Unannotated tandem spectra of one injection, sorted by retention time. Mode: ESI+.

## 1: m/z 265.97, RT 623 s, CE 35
{"peaks": [[249.07,100]]}

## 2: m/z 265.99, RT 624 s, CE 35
{"peaks": [[249.12,100]]}

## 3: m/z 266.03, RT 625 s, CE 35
{"peaks": [[249.06,100]]}

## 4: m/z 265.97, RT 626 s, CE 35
{"peaks": [[249.06,100]]}

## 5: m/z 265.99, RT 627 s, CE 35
{"peaks": [[249.02,100]]}

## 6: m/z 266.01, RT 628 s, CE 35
{"peaks": [[249.10,100]]}

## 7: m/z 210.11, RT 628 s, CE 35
{"peaks": [[192.92,100],[174.93,8],[193.89,3]]}

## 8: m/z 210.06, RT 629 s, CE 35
{"peaks": [[192.96,100],[174.96,8],[194.08,5]]}

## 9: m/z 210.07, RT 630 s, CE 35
{"peaks": [[192.89,100],[175.03,7],[193.91,7]]}

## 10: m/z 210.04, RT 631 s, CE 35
{"peaks": [[192.97,100],[174.91,7],[193.96,5]]}

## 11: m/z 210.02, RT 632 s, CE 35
{"peaks": [[192.97,100],[175.02,7],[194.00,5]]}

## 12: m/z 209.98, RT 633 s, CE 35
{"peaks": [[192.94,100],[174.95,9],[193.99,6]]}

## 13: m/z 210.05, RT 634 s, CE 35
{"peaks": [[192.90,100],[174.92,7],[194.01,3]]}

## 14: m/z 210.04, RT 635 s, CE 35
{"peaks": [[192.89,100],[174.96,7],[194.02,5]]}

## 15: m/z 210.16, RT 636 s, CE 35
{"peaks": [[192.93,100],[174.96,8],[193.99,5]]}

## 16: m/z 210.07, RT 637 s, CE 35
{"peaks": [[192.96,100],[175.03,8],[193.99,5]]}

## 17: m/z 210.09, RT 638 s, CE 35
{"peaks": [[192.92,100],[174.95,7],[193.95,6]]}

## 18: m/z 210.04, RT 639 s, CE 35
{"peaks": [[192.90,100],[174.91,7],[193.90,5]]}

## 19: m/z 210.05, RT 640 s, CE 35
{"peaks": [[192.94,100],[175.05,7],[194.05,5]]}

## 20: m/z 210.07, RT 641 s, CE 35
{"peaks": [[192.91,100],[175.06,8],[194.03,5]]}

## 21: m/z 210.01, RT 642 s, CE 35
{"peaks": [[192.90,100],[174.94,7],[193.90,4]]}

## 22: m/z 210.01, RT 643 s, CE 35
{"peaks": [[192.92,100],[175.06,8],[193.99,5]]}

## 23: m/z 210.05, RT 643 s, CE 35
{"peaks": [[192.87,100],[174.93,9],[194.03,4]]}

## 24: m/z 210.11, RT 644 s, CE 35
{"peaks": [[192.88,100],[174.91,9],[194.02,6]]}

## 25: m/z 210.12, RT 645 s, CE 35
{"peaks": [[192.89,100],[174.92,8],[194.02,5]]}

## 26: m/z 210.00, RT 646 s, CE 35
{"peaks": [[192.94,100],[174.94,7],[194.05,5]]}

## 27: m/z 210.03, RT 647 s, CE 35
{"peaks": [[192.93,100],[174.93,7],[194.05,5]]}

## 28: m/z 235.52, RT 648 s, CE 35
{"peaks": [[86.05,100],[87.09,6],[212.21,2]]}

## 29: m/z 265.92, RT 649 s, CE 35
{"peaks": [[249.04,100]]}

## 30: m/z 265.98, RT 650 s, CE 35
{"peaks": [[249.09,100]]}

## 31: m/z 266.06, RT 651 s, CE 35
{"peaks": [[249.05,100]]}

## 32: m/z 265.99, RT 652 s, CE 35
{"peaks": [[249.09,100]]}

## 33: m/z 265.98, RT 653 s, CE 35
{"peaks": [[249.05,100]]}

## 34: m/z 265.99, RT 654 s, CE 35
{"peaks": [[249.06,100]]}

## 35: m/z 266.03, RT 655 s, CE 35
{"peaks": [[249.07,100]]}

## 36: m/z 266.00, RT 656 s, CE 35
{"peaks": [[249.02,100]]}

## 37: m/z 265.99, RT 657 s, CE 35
{"peaks": [[249.05,100]]}

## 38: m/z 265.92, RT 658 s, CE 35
{"peaks": [[249.14,100]]}

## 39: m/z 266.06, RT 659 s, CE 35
{"peaks": [[249.04,100]]}

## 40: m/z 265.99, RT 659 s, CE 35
{"peaks": [[249.07,100]]}

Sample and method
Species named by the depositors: Lotus japonicus
MS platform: LTQ-FT (Thermo Fisher Scientific)
Sample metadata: tissue: stem; ecotype: B-129; organism: Lotus japonicus
Title: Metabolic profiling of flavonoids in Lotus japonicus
